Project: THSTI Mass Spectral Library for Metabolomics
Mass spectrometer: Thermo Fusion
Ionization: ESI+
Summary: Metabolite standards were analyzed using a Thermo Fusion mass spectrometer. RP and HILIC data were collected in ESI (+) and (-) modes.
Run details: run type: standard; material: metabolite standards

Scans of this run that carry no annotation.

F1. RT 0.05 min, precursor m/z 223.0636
75.2017;16
76.4818;17
78.2861;17
101.8491;16
155.2823;18
163.7509;17
173.5196;100
198.7188;20
209.0027;19
209.0136;87
216.6344;18

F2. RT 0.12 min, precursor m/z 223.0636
99.8664;20
139.0787;22
157.9604;19
209.0135;100

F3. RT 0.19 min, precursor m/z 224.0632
60.0755;25
62.9898;27
68.9501;24
132.0406;24
162.0126;25
175.8403;25
209.0132;100

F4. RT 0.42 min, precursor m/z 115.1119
81.0009;7
90.9485;24
91.0582;100
93.0373;5
95.0167;10
96.9959;18

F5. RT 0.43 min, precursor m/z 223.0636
59.9976;15
91.0577;24
137.1097;15
155.9754;16
175.8347;16
209.0132;100
213.2496;19

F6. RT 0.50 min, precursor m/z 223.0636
50.9931;17
84.9604;39
112.1208;20
143.8884;20
172.8063;19
209.0131;100

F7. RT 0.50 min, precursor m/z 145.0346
84.9600;100
86.9935;9
99.0294;4
102.9712;10
105.0035;10
117.0399;19
135.0513;6

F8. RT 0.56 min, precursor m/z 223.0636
51.0300;10
64.7551;10
66.5217;10
78.8037;11
93.3830;11
96.4553;10
97.4053;12
168.6880;10
173.5253;100
198.2568;11
209.0135;43

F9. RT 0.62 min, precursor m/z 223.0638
64.0113;21
91.0435;22
203.1124;23
209.0134;100

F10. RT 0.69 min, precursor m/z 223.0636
56.8455;13
57.2392;11
78.3109;10
87.3996;13
93.9048;12
139.6868;11
173.5215;100
209.0128;41

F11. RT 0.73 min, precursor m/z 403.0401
97.0287;100
98.9844;79
173.0220;11

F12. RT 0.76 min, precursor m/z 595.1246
120.9670;4
253.0089;17
365.1058;100

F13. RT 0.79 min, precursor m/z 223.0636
64.3057;11
70.1722;9
71.1911;10
79.6829;10
92.7211;9
123.9091;9
165.1435;9
173.5175;65
173.5270;100
177.3334;12
209.0135;44
218.3393;11

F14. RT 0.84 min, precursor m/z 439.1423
97.9243;9
100.0516;8
277.0916;58
277.9356;10
314.9955;9
316.3612;9
439.1425;100

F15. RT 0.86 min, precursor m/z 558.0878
173.9621;7
185.9625;14
186.9690;24
203.9733;18
215.9735;14
216.9811;18
275.9926;33
277.0009;64
289.0002;23
307.0137;13
337.0220;25
379.0329;100
397.0430;26
439.0577;16

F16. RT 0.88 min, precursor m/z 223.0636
80.9228;23
104.1022;22
116.0856;24
172.8414;20
209.0129;100

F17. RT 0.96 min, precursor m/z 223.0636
74.0234;19
149.0250;27
168.8350;23
170.1608;24
209.0133;100

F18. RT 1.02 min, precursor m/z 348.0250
114.9721;21
131.9754;29
143.0038;20
144.9833;59
145.9912;25
157.9912;30
158.9979;77
170.9980;53
186.0100;26
187.0181;38
189.0097;25
199.0166;100
201.0339;40
217.0274;44

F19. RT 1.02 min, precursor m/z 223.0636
54.0255;44
157.1053;49
209.0134;100

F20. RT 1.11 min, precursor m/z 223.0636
50.0462;26
80.9318;21
107.9915;24
209.0133;100

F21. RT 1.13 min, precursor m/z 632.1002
74.9142;5
112.0508;100
208.7607;5
511.7746;4
556.8514;4
578.0446;5

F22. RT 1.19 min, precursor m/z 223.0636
147.9144;28
149.0242;42
154.9080;35
164.1839;28
209.0127;100
219.9357;32

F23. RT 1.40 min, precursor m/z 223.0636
50.1053;23
50.1403;19
62.1426;24
69.5096;23
71.9362;20
99.5396;20
101.3599;20
104.2465;19
105.0524;20
124.2601;22
129.6516;21
145.5815;24
156.8288;24
173.5262;100

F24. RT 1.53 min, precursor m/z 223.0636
61.0789;89
91.0580;100
159.9079;78
206.8691;85

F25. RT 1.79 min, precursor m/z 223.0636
84.9111;19
121.1317;18
167.8579;24
173.7892;20
209.0135;100

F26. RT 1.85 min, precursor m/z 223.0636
52.0700;100
70.0571;88
77.0731;86
91.0581;96
98.0280;95

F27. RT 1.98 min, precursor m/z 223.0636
58.0278;18
67.9185;18
68.8920;17
70.9763;17
117.1563;21
209.0134;100

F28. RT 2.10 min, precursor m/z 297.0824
91.0580;10
109.8932;5
138.0635;5
243.0574;6
265.0208;10
267.0011;32
283.0306;100
284.0318;6

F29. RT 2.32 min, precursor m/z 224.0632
51.0621;13
58.3502;13
60.1878;11
61.8317;11
65.5931;12
67.3892;11
69.5458;12
76.9490;12
88.8439;15
100.4800;11
173.5232;100
209.0134;50

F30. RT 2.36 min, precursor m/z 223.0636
119.1033;16
192.9653;23
196.0137;17
209.0133;100

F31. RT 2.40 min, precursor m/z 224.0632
90.9502;61
132.9606;65
196.9105;70
209.0133;100

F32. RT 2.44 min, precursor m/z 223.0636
57.9038;18
105.8985;17
137.1201;18
185.8731;18
209.0131;100

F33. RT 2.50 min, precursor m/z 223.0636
71.0235;59
84.9323;66
91.0580;100
163.2132;73

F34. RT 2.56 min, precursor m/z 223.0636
72.0198;67
91.0581;100
146.9974;74
217.9846;66

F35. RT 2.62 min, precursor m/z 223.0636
58.9043;60
88.0295;62
91.0580;100
218.0365;67

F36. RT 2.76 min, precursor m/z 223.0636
91.0578;15
139.8504;18
167.0584;15
209.0037;19
209.0136;100

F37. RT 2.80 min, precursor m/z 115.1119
81.0010;7
85.1114;4
90.9484;10
91.0582;100
92.0577;16
92.0614;5
95.0167;20
96.9961;21
108.9397;4
108.9590;7

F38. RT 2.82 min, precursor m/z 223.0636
56.0022;26
179.1180;26
209.0132;100
218.2132;24

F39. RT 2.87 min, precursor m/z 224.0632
52.9804;27
119.0196;30
155.9758;34
209.0128;100

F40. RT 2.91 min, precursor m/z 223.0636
51.1657;14
68.3110;14
70.1786;18
77.1508;20
115.9370;17
152.2592;18
163.4480;17
173.5220;100
187.2608;17
209.0133;74

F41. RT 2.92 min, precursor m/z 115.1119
71.9203;4
81.0010;16
90.9483;16
91.0582;100
95.0166;6
96.9960;16
108.9595;7

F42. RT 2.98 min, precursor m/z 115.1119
81.0009;6
90.9485;22
91.0582;100
95.0166;15
96.9960;18
108.9591;8

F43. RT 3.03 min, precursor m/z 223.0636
70.9934;16
149.0588;20
153.1190;16
209.0134;100

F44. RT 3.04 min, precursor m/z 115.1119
81.0008;7
90.9486;19
91.0582;100
92.0577;5
92.0611;5
95.0166;13
96.9959;9
108.9590;8

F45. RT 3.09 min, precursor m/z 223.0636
64.9300;22
84.0390;23
87.9174;24
172.7853;22
209.0134;100
212.8840;26

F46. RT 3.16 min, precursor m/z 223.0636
59.0664;17
81.1071;16
96.9775;17
209.0136;100

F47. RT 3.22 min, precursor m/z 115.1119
72.9188;4
81.0008;6
87.1156;4
90.9485;19
91.0582;100
93.0372;4
95.0165;16
96.9959;10
108.9592;9
110.9600;4

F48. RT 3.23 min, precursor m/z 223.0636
64.8866;21
72.0951;20
109.1146;20
132.9096;19
164.8314;18
200.1449;19
209.0134;100

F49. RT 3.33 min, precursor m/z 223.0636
70.0858;20
103.0228;21
111.1206;20
123.0959;20
160.8812;25
177.8763;23
193.1529;22
209.0135;100

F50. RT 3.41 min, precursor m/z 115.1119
81.0008;10
90.9483;12
91.0576;100
95.0164;5
96.9958;13

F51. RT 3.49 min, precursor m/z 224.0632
51.2558;11
65.6119;11
68.0602;12
86.3581;11
94.7838;12
131.9272;11
141.2542;13
173.5202;100
195.2379;13

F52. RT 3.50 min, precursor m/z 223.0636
105.0980;23
129.9715;20
209.0134;100
221.0750;19

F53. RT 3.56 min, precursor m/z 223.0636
50.5563;18
57.0937;20
67.8357;18
68.6034;18
69.4574;21
71.8621;17
93.3157;16
97.5311;19
98.4515;18
102.2502;20
149.0242;18
173.5251;100
209.0135;73

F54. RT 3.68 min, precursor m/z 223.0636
61.9810;18
99.9287;19
150.9924;19
165.1885;19
183.9632;17
205.2145;21
209.0133;100

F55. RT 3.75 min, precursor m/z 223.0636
91.0583;49
169.9340;61
195.1127;51
207.0338;55
209.0133;100

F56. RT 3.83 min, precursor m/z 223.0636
67.9416;45
91.0585;50
109.0410;48
156.8583;52
161.8557;51
209.0130;100

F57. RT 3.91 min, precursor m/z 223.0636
63.0538;74
156.1142;60
170.8396;67
196.1322;76
209.0130;100

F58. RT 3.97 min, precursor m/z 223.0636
100.0749;28
133.9162;24
176.8560;24
209.0133;100
213.1310;29

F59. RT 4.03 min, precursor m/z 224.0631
66.9650;99
74.9508;77
105.0624;70
209.0124;100

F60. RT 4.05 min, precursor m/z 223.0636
51.7470;30
52.3290;31
57.8555;29
65.9852;26
79.9629;27
104.7608;34
130.3167;35
149.4309;31
173.5188;90
173.5276;100
180.7069;30
209.0133;65
